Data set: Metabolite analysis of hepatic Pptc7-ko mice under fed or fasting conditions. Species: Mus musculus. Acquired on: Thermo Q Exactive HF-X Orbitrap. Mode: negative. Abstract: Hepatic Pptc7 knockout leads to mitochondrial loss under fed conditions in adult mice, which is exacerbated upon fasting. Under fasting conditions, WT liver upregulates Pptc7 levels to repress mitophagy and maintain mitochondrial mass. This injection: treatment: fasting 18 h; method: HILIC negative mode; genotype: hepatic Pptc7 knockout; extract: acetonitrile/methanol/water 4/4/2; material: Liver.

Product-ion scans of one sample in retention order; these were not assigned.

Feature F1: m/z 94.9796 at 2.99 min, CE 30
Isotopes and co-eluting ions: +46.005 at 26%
94.9797 (100), 76.9689 (97), 79.9563 (19)

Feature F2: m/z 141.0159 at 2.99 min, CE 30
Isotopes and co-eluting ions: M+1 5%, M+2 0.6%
59.0127 (100), 141.0198 (35), 122.9746 (4), 121.1124 (4), 85.9718 (4), 115.9895 (4), 77.0356 (4), 55.0003 (4), 132.9905 (4)

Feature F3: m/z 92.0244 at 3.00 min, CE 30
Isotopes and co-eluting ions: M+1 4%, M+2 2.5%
92.0243 (100), 65.0134 (16)

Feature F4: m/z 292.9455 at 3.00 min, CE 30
274.8807 (100), 232.9242 (16), 135.0302 (14)

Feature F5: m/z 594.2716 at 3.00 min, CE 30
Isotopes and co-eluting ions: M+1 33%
512.2684 (100), 534.2516 (2)

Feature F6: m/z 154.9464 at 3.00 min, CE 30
59.0127 (100), 154.9465 (29), 136.9358 (2)

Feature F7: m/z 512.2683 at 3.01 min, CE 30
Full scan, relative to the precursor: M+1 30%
512.2684 (100), 227.0533 (1)

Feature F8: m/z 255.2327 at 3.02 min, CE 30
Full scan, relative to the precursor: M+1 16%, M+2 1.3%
255.2328 (100), 175.0241 (66), 172.9572 (7), 154.9465 (7), 115.0027 (6), 96.9591 (2), 99.0078 (2)

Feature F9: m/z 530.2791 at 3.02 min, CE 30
530.2791 (100), 61.9871 (2), 88.0195 (2), 122.9749 (2), 71.9859 (2)

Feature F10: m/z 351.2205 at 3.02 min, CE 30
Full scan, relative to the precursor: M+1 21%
255.2327 (100), 351.2175 (54), 332.8441 (8), 274.8800 (5), 292.8912 (5), 135.0305 (4), 269.2487 (3), 269.2125 (3), 157.0126 (3), 308.8524 (2)

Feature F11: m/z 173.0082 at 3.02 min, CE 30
154.9466 (100)

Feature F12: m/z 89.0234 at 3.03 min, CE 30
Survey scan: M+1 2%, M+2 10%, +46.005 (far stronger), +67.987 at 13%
89.0234 (100), 71.0127 (3), 87.0077 (1)

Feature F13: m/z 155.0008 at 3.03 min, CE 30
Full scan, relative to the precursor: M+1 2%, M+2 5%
59.0127 (100), 136.9358 (2)

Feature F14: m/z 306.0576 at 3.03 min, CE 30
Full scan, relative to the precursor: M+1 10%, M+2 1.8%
61.9872 (100)

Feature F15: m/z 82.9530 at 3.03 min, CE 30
82.9532 (100), 66.9582 (4)

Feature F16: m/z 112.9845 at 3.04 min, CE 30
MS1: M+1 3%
68.9947 (100), 112.9847 (8)

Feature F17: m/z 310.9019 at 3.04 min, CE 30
274.8808 (100), 292.8913 (56)

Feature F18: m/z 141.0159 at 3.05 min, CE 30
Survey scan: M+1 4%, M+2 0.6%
59.0128 (100), 141.0198 (38), 122.9749 (7), 126.1572 (5), 94.0897 (4), 71.9236 (4)

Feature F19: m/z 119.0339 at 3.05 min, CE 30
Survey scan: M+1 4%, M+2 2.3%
79.9564 (100), 59.0128 (31), 61.9873 (16), 101.9230 (16)

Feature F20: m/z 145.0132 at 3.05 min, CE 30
145.0399 (100), 144.9640 (86), 145.0143 (81), 145.0484 (61), 145.0864 (61), 144.9400 (49)

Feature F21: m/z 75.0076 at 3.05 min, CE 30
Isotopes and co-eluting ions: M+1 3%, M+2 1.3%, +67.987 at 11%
75.0077 (100), 72.9920 (3), 73.3205 (2), 56.3582 (2), 64.2191 (2), 67.3394 (2), 63.9307 (2), 57.9507 (2), 63.7970 (1)

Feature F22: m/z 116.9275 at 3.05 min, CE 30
116.9276 (100), 71.0491 (15), 99.9248 (10), 59.0127 (2), 73.0284 (1)

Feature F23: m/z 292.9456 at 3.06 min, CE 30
274.8806 (100), 232.9243 (15), 135.0302 (14)

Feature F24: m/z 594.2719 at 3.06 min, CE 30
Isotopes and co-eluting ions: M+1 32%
512.2682 (100)

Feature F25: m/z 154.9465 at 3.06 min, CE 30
59.0127 (100), 154.9465 (25)

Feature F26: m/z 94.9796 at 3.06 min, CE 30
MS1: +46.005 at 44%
76.9689 (100), 94.9797 (93), 79.9563 (18)

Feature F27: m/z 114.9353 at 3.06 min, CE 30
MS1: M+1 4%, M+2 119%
114.9353 (100), 71.0492 (5), 97.9304 (1), 97.0286 (1), 59.0128 (1)

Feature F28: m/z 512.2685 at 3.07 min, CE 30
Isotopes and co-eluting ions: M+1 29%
512.2685 (100), 511.5154 (1)

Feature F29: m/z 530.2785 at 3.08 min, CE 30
530.2795 (100), 300.0570 (4), 226.9510 (3), 472.9141 (2), 255.7120 (2), 121.1130 (2), 260.1969 (2), 494.9200 (2), 160.1784 (2)

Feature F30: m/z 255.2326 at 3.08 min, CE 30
255.2328 (100), 175.0241 (75), 154.9465 (9), 172.9572 (7), 115.0027 (6), 99.0078 (2), 96.9592 (2), 71.0128 (2)
